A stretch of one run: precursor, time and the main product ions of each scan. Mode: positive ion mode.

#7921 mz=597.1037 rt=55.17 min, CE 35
# TOP
553.1741
# HIGH
433.1884 / 511.2375
# MID
389.0640 / 579.3538 / 578.4892 / 302.2331
# LOW
502.4560

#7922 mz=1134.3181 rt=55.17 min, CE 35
# TOP
1115.5417
# HIGH
525.3286

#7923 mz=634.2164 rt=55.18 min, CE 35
# TOP
616.5162 / 452.9247 / 615.3637
# HIGH
601.3409 / 602.3841
# MID
598.3475 / 617.3224 / 468.1288 / 314.9958 / 476.3130 / 624.9532 / 590.3322 / 597.1932 / 487.3707 / 413.4736 / 438.2134 / 510.0547 / 440.4696 / 195.2412 / 272.2789 / 606.5503 / 270.7832

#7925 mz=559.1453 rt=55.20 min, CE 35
# TOP
395.1930
# HIGH
541.0574
# MID
455.2870 / 515.2566 / 540.3839 / 541.8470

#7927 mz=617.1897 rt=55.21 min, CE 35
# TOP
599.3893
# MID
469.3718 / 598.4904 / 572.6306 / 573.5092 / 315.1867 / 581.3133 / 569.4859 / 589.3503 / 571.3452 / 555.2867 / 396.2783 / 380.3563 / 568.7028
# LOW
470.3558 / 539.2498 / 536.5941 / 379.3876 / 437.3375 / 460.1360

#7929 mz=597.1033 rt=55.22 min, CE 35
# TOP
553.1526
# HIGH
433.1655
# MID
511.2408 / 578.4212 / 579.4142 / 502.1779 / 302.1628

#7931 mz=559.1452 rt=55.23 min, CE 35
# TOP
395.1895
# HIGH
541.3745
# MID
540.7033 / 311.1465 / 293.2827
# LOW
522.5560 / 379.2991

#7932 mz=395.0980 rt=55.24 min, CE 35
# TOP
146.9140
# MID
291.1143 / 377.1635 / 164.9545 / 119.0160
# LOW
126.9933

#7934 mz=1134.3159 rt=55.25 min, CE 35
# TOP
1115.5404 / 974.9175 / 1027.8772 / 999.5739
# HIGH
1097.7004 / 741.4078

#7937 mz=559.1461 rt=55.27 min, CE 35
# TOP
395.1787
# HIGH
541.2725
# MID
515.3431 / 523.4050 / 165.0324 / 540.4059 / 497.2473
# LOW
524.6624 / 293.1495 / 493.1449

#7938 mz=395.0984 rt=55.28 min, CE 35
# TOP
146.9102
# MID
291.1651 / 377.1724 / 165.0230 / 118.9322

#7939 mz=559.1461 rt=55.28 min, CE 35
# TOP
541.2888
# HIGH
395.0587 / 542.3780 / 523.5532 / 550.6755 / 478.3751 / 428.0601
# MID
340.1608 / 515.4536 / 537.3397 / 469.3223 / 449.2948 / 455.3312 / 398.2560 / 493.7795 / 396.3703 / 514.1879 / 532.1422 / 217.9320 / 281.2618 / 544.5186 / 513.1082

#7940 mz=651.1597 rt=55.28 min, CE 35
# TOP
271.1216 / 519.1554
# HIGH
520.1396
# MID
272.1122 / 565.1086 / 433.1276
# LOW
475.1624

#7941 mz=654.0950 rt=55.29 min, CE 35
# TOP
521.1453 / 271.0800 / 272.0657 / 273.0338
# HIGH
520.2286 / 608.0183 / 522.1918
# MID
519.2000 / 567.1107 / 635.4246 / 589.9343 / 274.1728 / 636.4052 / 315.3326 / 435.2864 / 434.2094
# LOW
618.0175 / 622.4240

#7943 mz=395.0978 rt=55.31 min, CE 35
# TOP
146.8973
# MID
377.1133 / 291.0690 / 119.0041 / 165.0158
# LOW
126.9886

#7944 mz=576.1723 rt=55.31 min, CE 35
# TOP
395.0620 / 558.5734
# MID
557.4337

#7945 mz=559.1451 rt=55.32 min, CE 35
# TOP
541.0635 / 542.1611
# HIGH
395.2039 / 445.7246 / 477.2664 / 356.2444 / 467.8898 / 398.2107 / 499.4592 / 412.1573 / 537.6522 / 543.1298 / 359.3546 / 550.6940
# MID
500.5370 / 353.6735 / 544.3918 / 455.3504 / 522.9095 / 515.2418 / 439.0215 / 254.2002

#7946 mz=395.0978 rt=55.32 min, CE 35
# TOP
146.9224
# MID
147.9935 / 291.0931 / 377.1221 / 118.9427
# LOW
378.2296 / 165.0103 / 127.0034

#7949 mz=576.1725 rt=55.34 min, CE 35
# TOP
395.1561 / 558.7220
# HIGH
557.8771

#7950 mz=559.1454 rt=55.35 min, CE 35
# TOP
541.3417 / 542.3566 / 396.2903
# HIGH
516.3425 / 293.1969 / 499.1790 / 525.2344 / 395.3378 / 412.8000 / 523.1094 / 325.1849 / 428.3047 / 543.1758 / 497.1429 / 518.6926 / 387.1438 / 509.8969 / 377.4196 / 533.7872 / 523.7283
# MID
345.1498 / 494.1559

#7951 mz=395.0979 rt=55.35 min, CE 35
# TOP
146.9277
# MID
148.0153 / 377.1364 / 291.0626 / 119.0180
# LOW
164.9830 / 292.1147 / 378.2319 / 126.9185

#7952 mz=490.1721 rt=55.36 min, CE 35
# TOP
272.1382 / 342.2439 / 271.2303
# HIGH
343.2591 / 472.3529 / 341.3528
# MID
480.6912 / 386.3968 / 471.1076 / 463.1947 / 257.1026 / 460.0069
# LOW
319.2815 / 473.8840 / 360.3187 / 328.3596 / 317.2765

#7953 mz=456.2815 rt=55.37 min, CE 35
# TOP
438.3169 / 447.0141
# HIGH
207.8839 / 364.9859 / 450.3296 / 396.9344 / 434.1262 / 428.2240 / 418.4328 / 190.0586 / 428.8427
# MID
409.2237 / 284.2515 / 352.2838 / 413.6924 / 193.0960 / 271.2734

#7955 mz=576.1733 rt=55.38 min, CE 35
# TOP
395.1544 / 558.7568
# MID
557.4530 / 558.0925

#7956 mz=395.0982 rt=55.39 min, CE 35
# TOP
146.9072
# HIGH
148.0005
# MID
291.1358 / 377.1612 / 378.2362 / 292.2111 / 118.8874
# LOW
165.0754 / 126.8817

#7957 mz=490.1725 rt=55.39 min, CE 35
# TOP
342.3249 / 272.1832 / 271.1252
# HIGH
343.2372 / 471.3598 / 341.2568 / 472.4476
# MID
309.1460 / 418.1758 / 458.3224 / 446.1850
# LOW
460.4398 / 285.2346 / 211.1162

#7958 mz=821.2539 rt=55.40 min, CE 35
# TOP
519.1809 / 271.0838
# MID
433.1146 / 573.2341

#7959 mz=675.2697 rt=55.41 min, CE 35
# TOP
657.3464
# MID
492.2684 / 639.3232 / 643.3402
# LOW
625.3860

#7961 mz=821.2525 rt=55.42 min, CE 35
# TOP
519.1591 / 271.1475
# MID
433.1882 / 573.3725 / 475.1776

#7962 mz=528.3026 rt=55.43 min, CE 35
# TOP
496.4056 / 484.2908 / 510.1922 / 498.5172
# HIGH
447.8434 / 354.1088 / 413.0760 / 488.2867 / 387.0254 / 468.4278 / 511.3858

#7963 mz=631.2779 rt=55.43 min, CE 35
# TOP
613.2752 / 587.3081
# MID
464.3184
# LOW
299.2569

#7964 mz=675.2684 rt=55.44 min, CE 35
# TOP
657.3493
# MID
492.3256 / 639.4282 / 643.4337
# LOW
625.4529

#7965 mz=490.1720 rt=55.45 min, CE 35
# TOP
272.1951 / 342.2651 / 271.1347
# HIGH
471.2679 / 341.2197 / 343.2673 / 472.2342 / 337.2995
# MID
430.0681 / 480.9169 / 444.2755 / 462.3372 / 458.2627 / 361.0081 / 309.2651
# LOW
228.8170 / 368.1041 / 308.1124 / 325.2304 / 242.1153

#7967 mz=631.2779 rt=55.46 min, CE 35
# TOP
613.2850 / 587.2801
# MID
464.3577
# LOW
490.3115 / 299.1669

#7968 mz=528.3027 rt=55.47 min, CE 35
# TOP
510.2876 / 511.6157
# HIGH
217.1837 / 347.3825 / 506.3537 / 516.9908 / 496.1428 / 362.3345 / 480.3592 / 482.9393 / 442.1185
# MID
468.0305 / 364.1957 / 384.2918 / 307.1581 / 448.2532 / 484.4375 / 504.2306 / 429.0492

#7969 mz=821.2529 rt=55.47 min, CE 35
# TOP
519.1404 / 271.0825
# MID
433.1592 / 573.3947
# LOW
803.2932 / 735.1583

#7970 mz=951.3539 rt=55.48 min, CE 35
# TOP
519.1872
# HIGH
271.0667
# MID
703.4013 / 627.3179 / 685.3824 / 932.4036
# LOW
933.5659 / 770.6019

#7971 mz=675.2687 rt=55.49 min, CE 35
# TOP
657.3307
# MID
643.2767 / 492.3427 / 639.4022 / 625.3956

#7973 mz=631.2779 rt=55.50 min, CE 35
# TOP
613.2819 / 587.2531
# MID
464.3467
# LOW
299.1624

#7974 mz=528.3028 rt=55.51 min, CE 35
# TOP
510.3208
# HIGH
364.0960
# MID
156.0812 / 399.0359 / 376.0251 / 467.1411 / 520.1879 / 347.3322 / 362.9391 / 394.3741 / 290.3632 / 360.1616 / 325.1885 / 328.3801 / 170.0652

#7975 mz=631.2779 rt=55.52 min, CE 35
# TOP
613.3378 / 614.2823 / 587.3178 / 588.3299
# MID
464.2946 / 465.3044
# LOW
299.1747 / 490.2427

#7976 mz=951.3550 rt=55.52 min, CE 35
# TOP
519.2211 / 271.0862
# HIGH
703.3726
# MID
933.4925 / 433.2974 / 914.7437 / 615.1413
# LOW
770.3471 / 642.4458 / 520.2017

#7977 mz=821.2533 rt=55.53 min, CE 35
# TOP
519.1300 / 271.0811
# MID
520.1696 / 433.1227 / 272.1866 / 573.2183
# LOW
803.2468

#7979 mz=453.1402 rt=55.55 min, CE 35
# TOP
146.9733 / 291.0704
# MID
435.1451 / 351.1765 / 271.1557 / 309.0613
# LOW
409.3179 / 417.2092

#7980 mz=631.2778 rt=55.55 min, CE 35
# TOP
613.2452 / 614.2891 / 587.3010
# HIGH
588.3823
# MID
464.2862 / 465.2836
# LOW
434.2817 / 299.1718

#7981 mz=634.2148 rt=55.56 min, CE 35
# TOP
615.2586 / 589.1845
# HIGH
616.2913 / 331.2635
# MID
590.2977 / 313.2231 / 315.1293 / 466.4578
# LOW
452.9878

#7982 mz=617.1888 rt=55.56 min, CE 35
# TOP
599.3525 / 598.7065
# HIGH
572.4731
# MID
573.4299 / 464.3726 / 581.3963 / 368.3962 / 569.3388 / 600.1351 / 571.5600 / 582.5422
# LOW
558.6817 / 585.3238 / 466.5040 / 438.3136 / 454.2512 / 469.1710

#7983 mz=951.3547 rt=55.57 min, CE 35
# TOP
519.1356
# HIGH
271.1482
# MID
703.2698 / 685.2574 / 933.7165

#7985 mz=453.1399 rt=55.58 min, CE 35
# TOP
146.9126 / 291.1520
# HIGH
309.1371
# MID
435.0482 / 351.2103 / 271.0560 / 164.9768 / 231.0564 / 255.0207 / 289.0715
# LOW
417.1584

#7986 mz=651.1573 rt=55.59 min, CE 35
# TOP
271.0872 / 519.1392
# MID
565.1146 / 433.1622
# LOW
475.1694

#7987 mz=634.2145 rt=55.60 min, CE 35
# TOP
615.2974 / 589.1665
# HIGH
331.1583 / 616.3015
# MID
313.1873 / 315.2504 / 590.2722 / 269.1763 / 601.4052 / 453.0343 / 466.3478
# LOW
597.2929 / 314.3654

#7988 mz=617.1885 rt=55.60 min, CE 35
# TOP
599.4252
# HIGH
598.6785
# MID
581.4358 / 572.5453 / 464.3221 / 573.4141 / 470.7123 / 600.4787 / 491.7073
# LOW
309.2563 / 423.4202

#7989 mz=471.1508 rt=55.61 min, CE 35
# TOP
453.3438 / 452.4050
# HIGH
435.1427 / 372.6731
# MID
279.0674 / 425.9091 / 413.3906 / 178.9619 / 439.1198 / 337.2454 / 167.8405 / 456.3880 / 410.2727 / 392.9052 / 289.2533 / 441.5176 / 313.0586 / 332.3375 / 339.2154 / 322.3810 / 407.3481 / 144.9984

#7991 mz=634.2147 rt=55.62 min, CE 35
# TOP
615.2983
# HIGH
589.2808 / 331.1433 / 616.2817
# MID
313.1819 / 315.2853 / 332.1534 / 269.1801 / 588.0954
# LOW
590.2621 / 597.3384 / 466.3510

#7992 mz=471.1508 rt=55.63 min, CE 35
# TOP
453.3127 / 452.4537
# MID
291.1555 / 271.0142 / 426.4315 / 435.3496 / 427.5229 / 329.3056 / 361.1166 / 307.1711 / 230.9932 / 146.8503 / 282.9599 / 410.3398
# LOW
166.0047 / 375.3065 / 440.7172 / 399.2762 / 454.3899 / 389.3496 / 288.9662 / 342.2995

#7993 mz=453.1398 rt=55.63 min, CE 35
# TOP
146.9342 / 291.0610
# MID
351.1169 / 435.1222 / 309.0705 / 271.0465 / 148.0322 / 292.1854 / 417.1408 / 187.0058 / 255.0410 / 289.1065 / 231.0473
# LOW
165.0872 / 436.2057

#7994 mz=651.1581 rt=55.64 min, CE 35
# TOP
271.0928 / 519.1839
# MID
565.1837 / 433.1533
# LOW
475.2535

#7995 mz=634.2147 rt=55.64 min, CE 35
# TOP
616.4084 / 332.1999 / 617.3905
# HIGH
331.1411 / 316.2042 / 314.2573
# MID
590.3749 / 315.0568 / 607.3240 / 313.2105 / 549.2458 / 593.8521 / 187.1668 / 384.0807 / 591.2151 / 270.1329 / 575.6876 / 378.2478 / 558.7949 / 333.3298 / 588.1761 / 531.4649

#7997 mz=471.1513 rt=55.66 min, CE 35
# TOP
453.2350
# MID
270.9979 / 289.0304 / 435.0389

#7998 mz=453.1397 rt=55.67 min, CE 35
# TOP
146.9188
# HIGH
291.0617 / 147.9979
# MID
292.1533 / 435.1967 / 351.2209 / 309.2227 / 271.0560 / 436.2462 / 352.1755 / 165.0021 / 231.0877 / 417.2190
# LOW
186.9913 / 255.1539

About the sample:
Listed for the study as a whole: Petroselinum crispum, blank sample
Instrument: LTQ-FT (Thermo Fisher Scientific)
This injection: tissue: shoot; organism: Petroselinum crispum; treatment: cultivation shelf grown; cultivar: Paramount
Study: LC-MS analysis of parsley
